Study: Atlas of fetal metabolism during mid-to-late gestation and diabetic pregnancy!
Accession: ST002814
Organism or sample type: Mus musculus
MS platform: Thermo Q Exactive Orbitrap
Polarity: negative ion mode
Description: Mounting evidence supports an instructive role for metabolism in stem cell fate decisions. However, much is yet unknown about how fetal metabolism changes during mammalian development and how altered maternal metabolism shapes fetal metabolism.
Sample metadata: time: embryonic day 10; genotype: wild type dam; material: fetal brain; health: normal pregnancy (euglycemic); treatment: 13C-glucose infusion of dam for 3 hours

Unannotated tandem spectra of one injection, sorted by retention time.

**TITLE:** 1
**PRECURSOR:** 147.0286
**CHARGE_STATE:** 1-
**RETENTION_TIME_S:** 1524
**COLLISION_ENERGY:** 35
|Mass|INTENSITY (%)|
|---|---|
|147.0277|100|
|144.5151|63|
|143.2061|65|
|133.5041|64|
|110.2904|68|
|96.6832|67|
|79.2933|56|
|69.0147|59|
|68.9947|62|
|63.7400|55|
|57.7642|48|

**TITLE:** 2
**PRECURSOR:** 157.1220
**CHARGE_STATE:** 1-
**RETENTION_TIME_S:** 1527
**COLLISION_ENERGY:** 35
|Mass|INTENSITY (%)|
|---|---|
|157.1221|100|
|129.0539|3|
|113.0594|10|
|104.9692|2|
|90.9698|5|

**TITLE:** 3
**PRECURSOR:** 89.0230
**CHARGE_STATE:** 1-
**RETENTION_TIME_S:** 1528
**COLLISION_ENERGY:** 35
|Mass|INTENSITY (%)|
|---|---|
|89.0229|100|
|87.0075|5|
|70.1054|3|
|66.1461|4|
|51.3934|3|

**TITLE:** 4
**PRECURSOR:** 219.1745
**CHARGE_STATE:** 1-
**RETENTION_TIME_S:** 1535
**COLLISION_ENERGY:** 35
|Mass|INTENSITY (%)|
|---|---|
|219.2724|1|
|219.2505|1|
|219.1746|100|
|219.1392|1|
|219.0911|1|

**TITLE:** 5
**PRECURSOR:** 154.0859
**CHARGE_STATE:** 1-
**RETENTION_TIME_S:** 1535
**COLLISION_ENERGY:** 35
|Mass|INTENSITY (%)|
|---|---|
|154.0861|100|
|127.0247|8|
|110.0581|6|
|97.8850|6|

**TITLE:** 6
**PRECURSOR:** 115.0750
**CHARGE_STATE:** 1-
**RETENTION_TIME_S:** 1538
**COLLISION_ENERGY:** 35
|Mass|INTENSITY (%)|
|---|---|
|115.0751|44|
|112.0865|5|
|87.9708|5|
|78.9348|5|
|71.0489|9|
|71.0124|100|
|68.9945|11|
|59.0126|4|

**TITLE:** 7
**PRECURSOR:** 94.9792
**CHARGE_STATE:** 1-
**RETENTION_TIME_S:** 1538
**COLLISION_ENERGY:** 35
|Mass|INTENSITY (%)|
|---|---|
|94.9791|63|
|76.9686|100|

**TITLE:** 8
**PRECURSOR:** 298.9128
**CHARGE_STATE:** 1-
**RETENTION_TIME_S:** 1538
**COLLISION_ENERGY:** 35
|Mass|INTENSITY (%)|
|---|---|
|298.9126|15|
|280.9024|100|
|255.9217|4|
|232.9244|16|
|214.9133|26|
|177.8510|5|
|150.8043|5|

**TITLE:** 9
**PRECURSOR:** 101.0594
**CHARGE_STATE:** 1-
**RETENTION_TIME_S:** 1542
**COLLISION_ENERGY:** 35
|Mass|INTENSITY (%)|
|---|---|
|60.0077|47|
|59.0235|30|
|59.0125|100|
|57.0332|98|

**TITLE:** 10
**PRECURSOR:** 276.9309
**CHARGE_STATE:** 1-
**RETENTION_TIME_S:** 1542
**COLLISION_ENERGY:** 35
|Mass|INTENSITY (%)|
|---|---|
|276.9312|100|
|258.9200|30|
|240.9098|9|

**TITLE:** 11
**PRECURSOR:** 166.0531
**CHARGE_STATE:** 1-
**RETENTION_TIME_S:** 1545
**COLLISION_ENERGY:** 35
|Mass|INTENSITY (%)|
|---|---|
|166.0529|100|
|80.9636|3|
|79.9558|39|
|68.9943|5|

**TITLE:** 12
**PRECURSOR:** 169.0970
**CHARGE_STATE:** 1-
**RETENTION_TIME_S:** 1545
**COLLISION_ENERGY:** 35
|Mass|INTENSITY (%)|
|---|---|
|169.0969|100|
|140.0698|3|
|125.0956|5|
|71.0123|7|
